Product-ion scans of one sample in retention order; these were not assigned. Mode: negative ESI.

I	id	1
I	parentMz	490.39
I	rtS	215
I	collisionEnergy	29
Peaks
375.37  999
374.38  529
472.29  190
376.48  182
446.52  76
473.38  50
356.49  32
447.52  21
373.32  20
471.35  16
$$$$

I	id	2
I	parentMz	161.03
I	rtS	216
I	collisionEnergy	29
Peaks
116.70  999
130.93  944
112.92  784
132.78  593
142.87  441
72.81  354
100.82  353
160.95  278
88.73  235
96.84  210
114.94  150
82.88  110
129.94  108
124.83  99
58.71  95
98.91  95
70.74  81
86.71  76
102.85  74
84.70  60
74.91  48
128.97  36
$$$$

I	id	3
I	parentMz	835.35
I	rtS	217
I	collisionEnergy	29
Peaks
803.40  999
804.42  383
771.45  185
772.43  91
727.42  26
712.30  19
728.49  17
759.45  15
700.40  15
533.29  11
$$$$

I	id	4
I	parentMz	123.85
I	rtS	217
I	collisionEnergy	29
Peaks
61.73  999
79.59  764
123.76  333
104.79  132
103.95  81
106.06  38
91.75  34
59.71  31
92.86  27
103.16  27
78.18  23
90.81  11
$$$$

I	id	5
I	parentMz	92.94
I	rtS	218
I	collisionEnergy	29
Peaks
92.78  999
60.94  5
59.94  1
89.98  1
$$$$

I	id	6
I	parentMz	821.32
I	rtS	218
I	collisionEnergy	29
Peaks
789.40  999
517.22  323
790.41  259
698.26  219
686.43  101
803.42  50
518.26  41
685.37  40
654.32  30
745.40  29
337.13  25
653.37  16
777.42  14
771.58  13
687.49  13
804.47  12
749.43  12
519.28  11
746.38  10
$$$$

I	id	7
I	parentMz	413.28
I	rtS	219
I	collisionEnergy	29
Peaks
353.13  999
371.39  23
$$$$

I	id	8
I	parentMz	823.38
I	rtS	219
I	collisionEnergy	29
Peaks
698.26  999
699.34  468
789.34  352
790.38  161
517.34  99
803.29  59
700.35  50
791.37  44
804.32  38
518.39  33
686.45  31
666.39  21
667.44  17
687.47  11
685.33  11
$$$$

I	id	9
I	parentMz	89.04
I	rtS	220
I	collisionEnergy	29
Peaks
88.81  999
60.91  1
$$$$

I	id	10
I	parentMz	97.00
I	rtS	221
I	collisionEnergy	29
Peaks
96.67  999
52.62  42
78.90  1
$$$$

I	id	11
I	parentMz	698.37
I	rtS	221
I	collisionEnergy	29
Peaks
666.39  999
667.36  612
$$$$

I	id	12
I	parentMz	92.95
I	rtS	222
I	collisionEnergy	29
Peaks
92.69  999
73.92  1
$$$$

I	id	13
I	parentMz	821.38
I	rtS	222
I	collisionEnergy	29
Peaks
698.34  999
803.35  308
699.38  94
789.25  53
771.40  48
666.36  39
804.34  33
$$$$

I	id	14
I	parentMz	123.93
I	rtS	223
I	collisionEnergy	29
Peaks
61.75  999
79.73  645
123.88  474
79.02  227
104.83  160
103.77  98
90.82  49
91.78  46
92.85  43
105.84  39
59.82  33
96.80  15
76.68  14
$$$$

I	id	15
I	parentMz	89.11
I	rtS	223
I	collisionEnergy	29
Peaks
88.84  999
87.87  120
$$$$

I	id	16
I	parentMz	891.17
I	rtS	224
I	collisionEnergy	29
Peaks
847.38  999
815.39  22
$$$$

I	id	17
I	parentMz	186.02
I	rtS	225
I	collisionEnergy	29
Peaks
167.02  999
147.96  469
123.87  456
165.95  392
167.93  389
146.97  335
92.83  215
124.92  208
115.88  181
140.94  169
90.86  169
149.09  145
122.83  141
121.77  138
91.78  137
154.93  120
134.83  84
89.74  83
146.00  78
140.24  67
116.92  65
134.13  60
$$$$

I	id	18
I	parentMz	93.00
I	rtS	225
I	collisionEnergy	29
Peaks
92.76  999
73.89  6
72.05  1
59.96  1
$$$$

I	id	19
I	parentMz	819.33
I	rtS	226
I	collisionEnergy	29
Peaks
517.24  999
787.39  263
518.32  170
775.32  138
301.08  110
788.37  62
743.36  47
776.36  44
257.12  38
337.18  37
747.29  23
744.34  12
801.34  10
$$$$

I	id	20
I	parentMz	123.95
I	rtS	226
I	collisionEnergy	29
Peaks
61.71  999
79.52  744
124.04  399
104.96  179
103.89  93
59.86  51
90.90  32
91.87  25
92.74  22
106.00  19
90.28  12
$$$$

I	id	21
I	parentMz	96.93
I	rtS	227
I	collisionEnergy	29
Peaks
96.72  999
52.73  26
51.02  1
$$$$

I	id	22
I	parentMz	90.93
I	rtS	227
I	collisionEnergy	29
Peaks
90.79  999
89.84  142
$$$$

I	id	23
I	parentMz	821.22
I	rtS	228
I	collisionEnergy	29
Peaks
517.22  999
698.37  584
789.37  561
518.29  300
787.42  194
803.31  132
788.32  102
301.27  100
775.28  85
519.30  62
790.41  62
776.39  50
257.01  48
743.42  32
801.30  32
804.42  30
745.27  28
302.21  27
337.06  17
791.43  17
771.46  16
777.37  14
$$$$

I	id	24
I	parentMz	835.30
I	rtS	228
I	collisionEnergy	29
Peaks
803.41  999
771.49  192
804.38  27
712.37  25
772.41  11
$$$$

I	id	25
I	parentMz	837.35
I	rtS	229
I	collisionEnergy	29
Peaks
803.57  999
804.33  371
771.60  163
772.58  83
805.36  76
712.54  24
773.56  16
713.57  10
$$$$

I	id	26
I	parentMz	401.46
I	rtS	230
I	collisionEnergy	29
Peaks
385.11  999
385.86  570
$$$$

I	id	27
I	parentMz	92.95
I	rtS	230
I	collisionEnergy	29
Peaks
92.78  999
90.97  2
58.92  1
$$$$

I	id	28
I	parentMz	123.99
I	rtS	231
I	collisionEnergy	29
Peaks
61.73  999
79.67  864
123.78  348
104.03  126
104.84  119
91.67  56
59.68  50
90.75  36
105.78  31
60.77  19
80.80  18
92.83  13
77.92  12
$$$$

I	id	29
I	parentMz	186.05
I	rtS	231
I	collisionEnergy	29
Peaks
166.91  999
167.89  473
165.87  452
124.96  447
147.96  444
146.84  410
123.92  398
92.89  272
91.83  260
90.87  206
146.02  189
115.87  170
121.85  158
116.85  156
154.90  153
140.95  152
148.89  148
122.94  138
153.89  80
93.89  68
88.85  65
143.04  62
$$$$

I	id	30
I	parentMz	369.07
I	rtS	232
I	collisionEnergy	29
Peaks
178.93  999
160.92  129
142.91  109
112.92  81
118.81  62
285.15  60
130.93  29
148.93  26
124.80  13
$$$$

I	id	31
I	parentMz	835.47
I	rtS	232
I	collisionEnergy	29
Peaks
803.44  999
804.37  329
771.52  324
772.44  126
712.40  51
727.37  46
728.41  19
713.35  15
759.38  12
$$$$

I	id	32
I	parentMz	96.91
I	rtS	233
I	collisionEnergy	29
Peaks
96.77  999
52.66  25
$$$$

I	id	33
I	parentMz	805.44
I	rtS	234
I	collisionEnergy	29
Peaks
773.44  999
774.41  383
729.35  48
682.40  32
730.45  17
683.37  14
650.42  13
$$$$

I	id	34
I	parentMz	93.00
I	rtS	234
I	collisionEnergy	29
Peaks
92.80  999
59.89  2
$$$$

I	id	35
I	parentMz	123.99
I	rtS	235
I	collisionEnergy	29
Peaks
61.76  999
79.49  921
123.87  393
104.85  158
103.90  61
59.65  36
91.87  34
105.90  24
90.87  23
92.92  22
96.91  20
$$$$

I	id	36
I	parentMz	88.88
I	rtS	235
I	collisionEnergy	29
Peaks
88.74  999
87.76  172
$$$$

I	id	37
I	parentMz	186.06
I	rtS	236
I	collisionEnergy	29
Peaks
167.01  999
167.94  599
123.90  533
148.02  532
146.98  510
165.98  473
124.89  380
91.86  296
140.95  271
154.82  210
92.79  196
146.00  192
90.88  183
122.81  172
115.87  153
121.73  145
148.97  132
116.89  124
88.96  122
169.01  109
141.95  105
134.81  102
$$$$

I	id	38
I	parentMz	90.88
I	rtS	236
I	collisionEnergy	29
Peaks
90.65  999
89.74  109
$$$$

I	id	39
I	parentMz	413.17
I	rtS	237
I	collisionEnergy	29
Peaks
240.92  999
241.97  61
138.83  16
258.97  12
$$$$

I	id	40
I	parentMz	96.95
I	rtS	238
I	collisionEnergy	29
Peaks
96.78  999
52.67  34
$$$$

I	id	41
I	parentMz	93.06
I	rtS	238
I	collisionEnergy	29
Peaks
92.68  999
72.96  7
$$$$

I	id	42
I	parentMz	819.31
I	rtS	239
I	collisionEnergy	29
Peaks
517.26  999
787.33  291
775.38  118
696.40  106
301.17  104
518.34  51
788.36  47
257.17  41
337.27  39
697.45  38
743.42  35
776.44  24
747.29  24
801.31  10
$$$$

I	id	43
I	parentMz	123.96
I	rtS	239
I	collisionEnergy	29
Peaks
61.66  999
79.51  689
123.84  493
104.90  183
78.85  94
103.90  78
90.82  41
91.99  37
92.86  32
105.74  30
59.64  25
93.80  12
82.56  11
$$$$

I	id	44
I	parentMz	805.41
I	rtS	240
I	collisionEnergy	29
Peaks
773.34  999
774.42  388
729.45  126
682.32  65
650.28  55
683.33  38
730.50  38
606.38  27
651.25  26
687.32  15
607.43  14
688.50  13
593.29  12
638.31  10
787.27  10
$$$$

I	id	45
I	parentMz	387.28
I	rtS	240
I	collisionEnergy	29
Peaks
355.13  999
356.21  176
$$$$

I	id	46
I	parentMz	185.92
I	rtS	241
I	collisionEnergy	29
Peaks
166.90  999
168.05  362
147.84  350
165.99  345
123.89  336
146.99  318
91.78  224
140.97  203
92.77  193
124.98  176
115.94  176
90.79  144
121.77  140
122.91  135
154.80  130
145.90  125
134.90  116
148.97  95
135.92  85
120.90  72
140.04  72
89.82  67
$$$$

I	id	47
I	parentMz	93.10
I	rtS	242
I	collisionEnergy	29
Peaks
92.71  999
91.72  36
$$$$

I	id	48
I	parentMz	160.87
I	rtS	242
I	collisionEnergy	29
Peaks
130.84  999
116.78  961
132.73  588
112.90  492
88.79  366
100.74  356
160.96  304
96.86  280
142.83  232
72.64  221
82.83  176
84.67  163
98.80  140
114.85  131
58.79  131
115.99  82
128.92  59
80.79  53
142.03  53
70.76  53
124.80  40
102.79  36
$$$$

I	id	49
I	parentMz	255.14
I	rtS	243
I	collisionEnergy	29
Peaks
124.89  999
237.17  878
255.32  583
194.95  268
211.10  147
126.00  129
190.91  94
238.04  85
236.04  85
196.99  49
178.88  47
212.02  47
209.99  45
227.17  44
222.89  44
207.27  42
194.05  36
224.01  35
224.92  34
226.18  32
228.84  22
147.27  21
$$$$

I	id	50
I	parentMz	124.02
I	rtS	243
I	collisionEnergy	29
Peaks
61.75  999
79.55  868
123.78  424
104.92  160
90.72  46
103.73  42
59.79  40
107.71  37
58.59  27
105.80  26
91.81  20
92.73  19
80.69  15
$$$$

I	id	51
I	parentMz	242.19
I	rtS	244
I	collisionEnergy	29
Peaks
224.94  999
181.06  606
226.02  122
182.13  79
$$$$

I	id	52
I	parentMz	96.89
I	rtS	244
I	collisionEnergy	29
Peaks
96.68  999
52.71  28
$$$$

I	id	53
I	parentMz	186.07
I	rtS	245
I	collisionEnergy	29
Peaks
166.98  999
123.87  515
167.91  507
146.91  350
148.00  312
124.79  273
165.98  257
92.78  230
140.79  206
90.66  175
91.81  173
122.83  169
148.94  158
121.90  121
116.04  118
145.92  99
121.12  92
116.96  91
165.13  86
153.94  81
135.05  76
89.70  72
$$$$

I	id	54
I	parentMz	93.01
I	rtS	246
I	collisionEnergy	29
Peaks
92.80  999
73.91  5
71.93  1
$$$$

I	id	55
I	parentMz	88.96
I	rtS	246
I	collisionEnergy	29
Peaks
88.71  999
87.70  138
$$$$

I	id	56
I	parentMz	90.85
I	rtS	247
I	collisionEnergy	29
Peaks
90.78  999
89.80  138
$$$$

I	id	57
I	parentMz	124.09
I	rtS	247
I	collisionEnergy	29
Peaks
61.82  999
79.57  670
123.90  368
104.86  183
103.79  49
92.89  46
59.78  46
91.85  43
105.81  35
97.01  23
90.74  17
108.85  13
95.93  12
$$$$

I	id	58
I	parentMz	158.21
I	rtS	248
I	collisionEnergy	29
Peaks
158.07  999
157.02  48
$$$$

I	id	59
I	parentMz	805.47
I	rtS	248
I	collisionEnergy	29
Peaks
773.43  999
774.39  294
682.36  42
$$$$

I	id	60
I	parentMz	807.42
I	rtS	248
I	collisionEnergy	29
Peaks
773.59  999
774.46  471
775.41  152
682.45  32
683.41  20
$$$$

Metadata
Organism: Nicotiana tabacum
Strain: White Burley
Method: LC-MS negative ion mode, Thermo LTQ
Material: leaf
Title: M-CMV infected Nicotiana tabacum
